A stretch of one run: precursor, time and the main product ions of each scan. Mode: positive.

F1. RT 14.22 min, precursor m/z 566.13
131.22 2
173.54 16
281.57 35
282.56 100
283.56 18
299.60 38
300.61 8
309.63 38
310.62 95
311.62 18
327.66 34
328.67 9
398.50 2
565.93 5
565.97 4
566.13 83

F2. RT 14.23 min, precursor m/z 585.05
89.15 95
90.15 3
95.18 4
130.21 4
133.22 69
134.22 4
173.54 13
173.55 5
177.29 20
275.83 3
283.46 5
327.53 6
371.60 100
372.60 21
477.67 3
550.69 3
568.01 7
585.05 28

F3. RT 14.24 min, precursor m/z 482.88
89.15 65
90.15 3
130.22 8
133.22 55
134.22 3
151.25 2
173.54 6
177.29 14
195.32 6
239.39 4
283.46 100
284.46 15
465.84 7
466.84 3
482.88 7

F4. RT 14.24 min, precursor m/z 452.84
71.16 2
89.15 62
90.15 2
130.22 3
133.22 46
134.22 3
151.25 5
155.22 2
173.54 7
177.29 8
195.32 5
239.39 100
240.39 8
343.47 2
435.80 7

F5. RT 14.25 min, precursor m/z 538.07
281.57 37
282.56 100
283.56 22
299.60 37
300.61 9
537.87 4
537.91 4
538.07 39

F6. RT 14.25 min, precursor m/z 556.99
87.13 5
89.15 96
90.15 5
109.21 6
123.24 5
130.22 10
133.22 82
134.22 10
173.54 8
173.55 20
177.29 32
221.36 7
327.53 12
371.60 100
372.60 28
539.95 6
556.92 6
556.99 19

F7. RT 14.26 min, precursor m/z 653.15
81.15 3
89.15 7
93.47 2
93.80 2
133.22 3
161.73 2
173.54 16
176.03 2
282.56 4
309.59 100
310.59 23
333.50 2
512.60 3
566.85 5
593.92 2
636.10 11
637.10 3
653.15 10

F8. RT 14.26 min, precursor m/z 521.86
71.69 5
81.15 6
95.18 5
109.21 5
115.19 6
133.22 5
147.26 6
171.31 6
173.54 28
173.55 13
177.40 5
209.29 6
255.28 6
287.04 5
403.31 6
436.84 6
521.86 100
521.90 56

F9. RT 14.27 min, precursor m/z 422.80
69.14 13
71.16 36
81.15 12
83.17 10
85.19 20
89.15 45
95.18 17
97.20 10
109.21 21
123.24 10
133.22 34
137.27 12
173.54 11
177.29 11
195.32 100
271.53 16
373.68 13
405.76 34

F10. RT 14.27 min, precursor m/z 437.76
69.14 2
89.15 46
130.22 5
133.22 45
151.25 5
173.54 9
177.29 7
195.32 4
239.39 100
421.77 6
437.76 86

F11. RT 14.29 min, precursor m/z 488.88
69.52 5
81.15 10
83.17 5
94.72 5
95.18 8
100.37 5
107.18 7
109.21 10
117.50 5
165.33 5
173.54 32
187.30 6
199.33 100
200.33 17
234.42 6
260.16 5
264.62 5
459.80 5

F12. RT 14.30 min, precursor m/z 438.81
89.15 49
130.22 5
133.22 43
151.25 4
173.54 3
173.55 3
177.29 7
195.32 3
239.39 100
240.39 7
421.77 6
438.76 3

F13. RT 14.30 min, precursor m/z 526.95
71.16 3
81.15 2
87.13 4
89.15 82
90.15 4
109.21 2
130.22 3
133.22 78
134.22 5
173.54 10
177.29 19
239.39 3
283.46 4
327.53 100
328.53 22
509.91 6
510.91 4
526.95 16

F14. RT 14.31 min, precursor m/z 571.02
87.13 4
89.15 75
90.15 4
130.21 7
133.22 71
134.22 8
173.54 7
173.55 14
177.29 21
178.29 3
221.36 4
283.46 5
327.53 6
371.60 100
372.60 21
553.98 4
570.97 7
571.02 27

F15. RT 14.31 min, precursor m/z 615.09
87.13 6
89.15 87
95.18 5
109.21 4
133.22 88
134.22 5
173.54 27
177.29 30
221.36 9
239.39 4
283.46 3
327.52 5
371.59 5
415.66 100
416.67 18
598.05 9
615.04 4
615.09 50

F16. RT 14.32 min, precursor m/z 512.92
71.16 2
89.15 63
90.15 3
95.18 3
130.22 6
133.22 58
134.22 5
173.54 10
173.55 8
177.29 17
239.39 5
283.46 9
327.53 100
328.53 20
406.60 2
471.70 4
495.88 8
512.92 15

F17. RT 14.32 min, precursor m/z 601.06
85.07 5
89.15 86
101.16 7
109.21 7
133.22 75
134.22 6
173.54 22
173.55 15
177.29 26
371.60 11
415.67 100
416.67 17
473.83 5
560.07 42
561.08 24
584.02 9
601.02 5
601.06 44

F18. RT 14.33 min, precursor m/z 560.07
81.15 2
83.17 2
89.15 1
93.82 2
95.18 4
96.35 1
123.24 2
135.25 2
159.41 1
165.25 2
173.54 15
283.54 3
289.84 2
369.63 2
445.24 2
559.91 3
559.95 3
560.07 100

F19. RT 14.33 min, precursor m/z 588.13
76.11 2
81.15 3
84.39 2
89.15 3
95.18 2
97.35 2
130.53 2
135.13 2
172.48 2
173.54 17
228.26 2
276.81 2
283.54 4
321.81 2
575.97 2
584.20 2
588.00 7
588.13 100

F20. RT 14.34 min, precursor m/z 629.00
89.15 12
101.16 1
130.21 2
133.22 12
134.19 2
136.17 3
173.54 3
177.29 3
248.41 3
404.52 19
405.53 4
415.67 9
416.67 2
516.76 24
517.77 6
588.13 4
629.00 100
629.12 4

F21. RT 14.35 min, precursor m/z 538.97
89.15 5
133.22 3
163.24 3
173.54 5
173.55 5
281.57 9
282.56 31
282.58 12
283.54 100
283.56 32
284.55 21
299.60 12
300.61 11
521.92 5
522.93 2
538.91 4
539.07 25

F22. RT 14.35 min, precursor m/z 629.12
89.15 21
101.16 3
133.22 19
134.19 2
136.17 5
173.54 10
177.29 5
265.46 8
404.52 19
405.53 4
415.67 23
416.67 7
516.76 20
517.77 8
588.13 4
589.13 2
629.00 100
629.12 11

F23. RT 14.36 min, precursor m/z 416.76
95.18 3
107.16 11
133.20 16
147.23 16
163.27 6
173.54 5
173.55 4
210.39 100
211.40 11
219.39 19
269.46 5
287.49 78
288.49 12
304.53 80
305.53 13
360.65 36
361.65 5
416.76 14

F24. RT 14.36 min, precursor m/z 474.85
71.16 5
83.17 5
109.21 5
171.31 16
173.54 11
173.55 17
185.30 5
215.34 6
229.37 22
246.42 6
257.43 8
259.41 16
283.54 33
309.59 100
310.59 19
341.61 17
361.89 3
445.78 7

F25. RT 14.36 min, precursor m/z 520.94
89.15 4
135.25 4
146.85 4
146.85 4
146.86 3
163.31 3
173.54 6
259.45 3
271.46 6
283.54 4
285.49 100
286.49 24
309.59 21
310.59 8
332.92 3
359.60 14
360.60 4
520.88 6

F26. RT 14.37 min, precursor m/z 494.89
89.15 2
135.15 6
173.54 6
283.54 100
284.55 20
477.85 5
478.86 3
495.06 2

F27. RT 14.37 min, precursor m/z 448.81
69.14 6
71.16 4
89.15 6
97.16 5
111.19 13
125.18 4
143.21 9
157.24 4
169.25 10
173.54 5
173.55 11
175.27 5
201.31 100
202.32 8
231.35 27
248.77 3
257.50 4
431.77 5

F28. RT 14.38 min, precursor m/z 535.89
83.17 5
95.18 7
121.22 5
146.84 5
146.85 6
146.86 5
173.54 9
225.33 9
259.07 5
279.56 7
280.54 9
364.15 5
424.26 5
472.26 8
495.30 5
535.89 100
535.93 19
536.05 7

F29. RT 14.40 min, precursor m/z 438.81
71.16 2
89.15 41
130.22 4
133.22 35
151.25 3
173.54 5
177.29 6
195.32 4
239.39 100
240.39 9
421.77 6
438.76 4

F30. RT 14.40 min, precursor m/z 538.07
163.24 4
173.54 5
281.57 33
282.56 100
283.54 4
283.56 22
299.60 33
300.61 8
341.61 3
537.91 2
538.07 32

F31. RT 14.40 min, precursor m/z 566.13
146.85 4
146.86 3
173.54 4
281.57 44
282.56 100
283.56 25
299.60 45
300.61 9
309.63 36
310.62 96
311.62 17
327.66 37
328.67 8
547.81 2
565.92 3
565.97 5
566.08 3
566.13 92

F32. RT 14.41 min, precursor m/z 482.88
87.13 2
89.15 73
90.15 3
130.22 6
133.22 52
134.22 4
151.25 2
173.54 9
177.29 16
195.32 5
239.39 5
283.46 100
284.46 16
465.84 7
482.88 5

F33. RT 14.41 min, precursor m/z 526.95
89.15 75
90.15 4
130.22 2
131.20 2
133.22 76
134.22 7
173.54 9
177.29 19
178.29 3
221.36 3
228.42 3
239.39 3
283.46 6
327.53 100
328.53 21
509.91 5
510.91 4
526.95 15

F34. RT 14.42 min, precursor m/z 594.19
172.74 4
173.55 26
251.99 4
252.21 3
309.63 23
310.62 79
310.64 29
311.43 7
311.62 100
312.63 10
327.66 22
328.67 31
329.67 4
416.96 4
434.32 4
435.20 4
505.40 4
548.60 4

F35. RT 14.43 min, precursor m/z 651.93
173.54 10
309.58 3
491.73 12
492.73 5
505.76 3
549.79 5
550.80 2
563.82 2
564.83 94
565.79 2
565.84 39
577.82 5
578.82 2
579.87 2
591.85 7
592.85 4
623.90 2
651.93 100

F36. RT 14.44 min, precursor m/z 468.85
71.16 2
85.19 3
87.13 2
89.15 65
90.15 3
95.18 3
130.22 6
133.22 52
134.22 3
173.54 24
177.29 16
195.32 6
239.39 8
283.46 100
284.46 15
451.81 10
452.82 4
468.85 6

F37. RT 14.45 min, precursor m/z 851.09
173.54 42
223.28 18
225.27 14
281.33 14
285.29 47
286.29 19
299.36 39
300.36 21
355.42 100
356.42 49
357.42 41
359.38 38
360.38 20
361.38 16
371.47 36
372.47 19
373.47 20
429.51 15

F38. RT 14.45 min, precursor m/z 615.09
83.17 3
87.13 5
89.15 90
130.22 3
133.22 79
134.22 3
146.85 4
146.85 5
173.55 3
177.29 23
221.36 7
283.46 3
371.60 6
415.67 100
416.67 21
513.63 3
598.05 6
615.09 47

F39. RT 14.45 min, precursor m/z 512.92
71.16 3
87.13 3
89.15 85
90.15 4
109.21 5
130.22 10
133.22 80
134.22 6
173.54 6
177.29 24
221.36 3
239.39 6
283.46 11
327.53 100
328.53 21
495.88 4
512.85 4
512.92 11

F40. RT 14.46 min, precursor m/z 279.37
87.90 1
146.85 1
146.85 1
153.08 1
173.54 1
173.55 1
188.83 1
201.25 10
219.27 34
241.80 1
279.37 100
279.49 1

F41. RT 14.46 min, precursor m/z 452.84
89.15 40
130.22 5
133.22 38
134.22 3
145.27 2
151.25 5
163.29 2
173.54 6
177.29 7
195.32 5
239.39 100
240.39 9
317.51 3
435.80 5

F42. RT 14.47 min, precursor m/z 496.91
89.15 76
90.15 3
130.22 3
133.22 55
134.22 4
146.85 2
173.54 7
177.29 17
195.32 5
197.39 3
239.39 5
283.46 100
284.46 17
479.87 4
496.91 6

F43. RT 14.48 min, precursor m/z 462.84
73.14 30
95.18 5
109.21 6
125.22 6
133.23 5
153.77 5
170.05 5
173.54 38
203.30 5
215.34 5
216.24 5
229.37 100
230.38 9
242.42 4
259.41 21
288.11 5
297.57 49
299.72 5

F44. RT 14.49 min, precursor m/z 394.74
89.15 45
107.18 6
130.22 7
133.22 31
151.25 6
173.54 14
177.29 6
183.36 2
195.32 100
196.32 7
312.44 4
313.43 2
377.70 5
378.71 3

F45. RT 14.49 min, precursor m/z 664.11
173.54 10
173.55 2
327.40 3
383.52 15
384.52 3
439.64 39
440.64 11
495.76 100
496.76 36
551.87 53
552.88 19
607.99 60
609.00 29
664.11 49

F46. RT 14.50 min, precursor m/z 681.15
173.55 5
383.52 5
439.64 33
440.64 8
495.76 100
495.80 2
496.76 36
551.88 69
552.88 30
607.99 58
609.00 31
664.11 83
665.12 59

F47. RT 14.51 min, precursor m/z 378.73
69.14 9
71.16 100
85.19 63
89.15 21
99.22 10
117.21 11
133.22 8
151.25 26
169.36 7
173.54 17
189.41 6
195.32 10
196.32 7
227.46 13
285.56 19
311.43 6
361.69 18
365.88 5

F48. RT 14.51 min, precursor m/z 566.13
173.54 4
241.46 2
281.57 36
282.56 100
283.56 20
299.60 34
300.61 8
309.63 31
310.62 92
311.62 21
327.66 29
328.67 6
565.93 4
565.97 2
566.13 63

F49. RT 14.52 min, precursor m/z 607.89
173.54 2
433.67 1
459.67 1
460.68 2
461.69 3
462.70 1
473.70 1
487.73 1
492.74 1
505.73 1
537.85 1
547.81 25
548.82 12
575.84 1
576.84 1
579.87 1
607.89 100
608.01 1

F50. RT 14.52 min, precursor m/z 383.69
80.75 5
99.19 12
100.17 10
115.19 5
117.21 8
133.23 6
135.25 6
173.54 43
173.55 31
179.58 5
215.34 6
264.46 6
303.61 5
338.68 34
343.47 48
355.72 6
383.69 100
383.74 5

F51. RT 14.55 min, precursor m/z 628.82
91.15 10
114.19 24
223.28 42
225.27 14
285.29 32
297.38 9
299.36 36
300.36 6
355.42 100
356.42 29
359.38 24
360.39 6
371.47 61
372.47 17
373.45 10
429.51 12
445.56 11
629.00 23

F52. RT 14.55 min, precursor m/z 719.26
95.18 2
109.21 2
173.54 5
244.47 10
245.48 2
254.54 3
266.55 19
267.55 3
284.58 23
285.58 5
492.97 8
493.97 4
511.00 100
512.00 47
529.03 51
530.03 27

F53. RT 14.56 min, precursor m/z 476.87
71.16 5
81.15 6
89.15 6
146.85 6
149.28 9
163.31 6
173.54 7
243.40 6
257.43 9
271.46 100
272.46 16
273.13 4
285.49 76
286.49 14
301.50 10
315.53 19
341.61 65
342.61 13

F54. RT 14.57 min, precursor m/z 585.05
89.15 93
95.18 48
108.04 24
112.34 25
121.22 36
123.24 29
133.22 71
173.54 100
177.29 25
327.50 38
371.60 53
372.60 27
411.72 45
412.72 26
420.17 24
431.11 23
439.78 35
455.75 23

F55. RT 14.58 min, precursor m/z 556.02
81.15 4
85.19 4
87.13 6
89.15 100
101.16 4
120.17 3
130.22 7
133.22 87
173.54 12
173.55 9
177.29 25
221.36 6
283.46 6
327.53 9
371.60 100
475.85 5
489.88 5
539.95 8

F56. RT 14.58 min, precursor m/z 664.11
173.54 2
327.40 4
383.52 18
384.53 3
439.64 48
440.64 13
495.76 100
496.76 35
551.88 51
552.88 23
607.99 43
609.00 22
664.11 34

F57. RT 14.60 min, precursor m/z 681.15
173.54 2
383.52 8
439.64 33
440.64 9
495.76 100
496.76 36
551.88 64
552.88 30
607.99 57
609.00 30
664.11 80
665.12 50

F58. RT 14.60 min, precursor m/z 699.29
83.17 4
85.19 6
93.13 4
95.14 12
105.11 15
109.17 16
123.20 13
137.23 11
165.24 4
173.54 8
173.55 22
183.27 5
335.57 100
336.58 29
353.60 62
354.61 17
633.50 4
699.36 15

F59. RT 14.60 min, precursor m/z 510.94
71.16 12
85.19 10
89.15 63
95.18 6
130.22 7
133.22 40
151.25 6
173.54 100
177.29 17
254.50 5
282.58 6
283.46 21
343.47 6
361.16 6
493.86 7
493.90 60
494.90 24
510.94 6

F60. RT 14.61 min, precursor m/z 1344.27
173.54 100
173.55 15
173.55 16
296.18 7
439.64 17
495.76 43
496.76 59
497.77 14
551.88 21
552.88 35
553.88 15
607.99 20
609.00 37
610.00 17
664.11 33
665.12 64
666.12 37
877.64 9

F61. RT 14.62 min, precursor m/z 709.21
173.54 10
173.55 15
383.52 5
384.52 5
439.64 14
440.64 21
495.76 26
496.76 76
497.77 17
551.88 14
552.88 60
553.88 14
607.99 6
609.00 54
610.00 15
664.11 6
665.12 100
666.12 36

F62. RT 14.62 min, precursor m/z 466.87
71.16 19
73.14 5
83.17 7
85.19 16
89.15 88
95.18 6
97.20 6
109.21 5
130.22 6
133.22 58
173.54 15
177.29 11
195.32 7
239.39 46
240.39 6
299.59 5
449.83 100
450.83 36

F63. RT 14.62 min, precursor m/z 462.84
83.17 4
89.15 2
111.19 4
139.21 3
157.24 2
173.54 3
173.55 3
185.30 2
189.30 6
201.31 2
215.34 100
216.35 11
245.38 25
246.39 3
257.50 2
445.80 5

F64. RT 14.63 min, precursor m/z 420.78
71.16 3
89.15 6
133.22 4
143.25 3
157.28 2
171.31 20
173.54 10
173.55 9
185.34 100
186.34 9
239.39 2
269.51 3
291.51 3
389.69 4

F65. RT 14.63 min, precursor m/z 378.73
71.16 20
85.19 12
89.15 100
130.22 9
132.26 7
133.22 26
141.10 6
151.25 84
173.54 72
173.55 13
195.32 13
210.02 7
266.78 6
279.02 6
323.95 7
361.69 21
361.84 7
373.56 6

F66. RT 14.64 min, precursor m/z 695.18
117.21 6
173.54 7
173.55 4
309.58 5
311.60 4
383.52 9
439.64 34
440.64 11
495.76 100
496.76 29
551.88 52
552.88 25
607.99 52
609.00 28
664.11 82
665.12 50
695.18 4
695.32 4

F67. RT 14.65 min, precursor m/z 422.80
71.16 25
81.15 6
85.19 18
89.15 100
97.20 5
107.18 6
133.22 40
151.25 8
173.54 6
173.55 15
177.29 9
195.32 66
211.41 6
376.67 12
404.70 8
405.76 63
406.76 12
422.73 6

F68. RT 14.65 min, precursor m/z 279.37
59.11 1
91.59 1
112.14 1
121.16 1
124.91 1
146.84 1
146.85 2
146.86 1
146.87 1
166.25 1
173.54 2
201.25 16
219.27 45
220.28 2
241.23 1
274.80 1
279.37 100
279.49 2

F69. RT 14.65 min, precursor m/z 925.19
114.19 11
173.54 46
223.28 13
225.27 10
285.29 44
299.36 34
300.36 17
355.42 100
356.42 41
359.38 57
360.39 20
371.47 47
372.47 16
382.42 10
429.51 37
430.52 24
445.56 14
446.56 10

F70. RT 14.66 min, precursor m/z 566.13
173.55 3
229.37 2
281.57 37
282.56 100
283.56 21
299.60 33
300.61 8
309.63 37
310.62 99
311.62 23
327.66 36
328.67 9
566.13 63

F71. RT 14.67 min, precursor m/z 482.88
71.16 2
87.13 2
89.15 68
90.15 2
133.22 49
134.22 3
173.55 4
177.29 17
195.32 3
239.39 4
283.46 100
284.46 14
465.84 5
482.88 6

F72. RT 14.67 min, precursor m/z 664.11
327.40 4
383.52 16
384.53 4
439.64 48
440.64 13
495.76 100
496.76 34
551.88 52
552.88 21
607.99 48
609.00 24
664.11 36

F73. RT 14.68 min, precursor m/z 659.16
87.13 6
89.15 100
133.22 97
134.22 11
152.27 6
156.84 6
163.67 6
173.54 51
173.55 16
177.29 27
180.24 6
221.36 9
265.43 7
459.74 86
460.74 17
485.82 6
642.12 6
659.16 65

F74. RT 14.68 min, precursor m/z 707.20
173.54 5
383.52 11
439.64 32
440.64 11
495.76 100
496.76 54
497.77 22
551.88 64
552.88 34
553.88 19
607.99 57
609.00 40
610.00 13
664.11 74
665.12 63
666.12 23
667.12 6
707.26 6

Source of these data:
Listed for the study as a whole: Synechococcus, environmental samples
Mass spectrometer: Orbitrap ID-X
Sample: extract: PPL solid-phase extraction; method: Orbitrap ID-X, positive mode, MS2
Project: DOM Interlab-LCMS 2021 - lab13
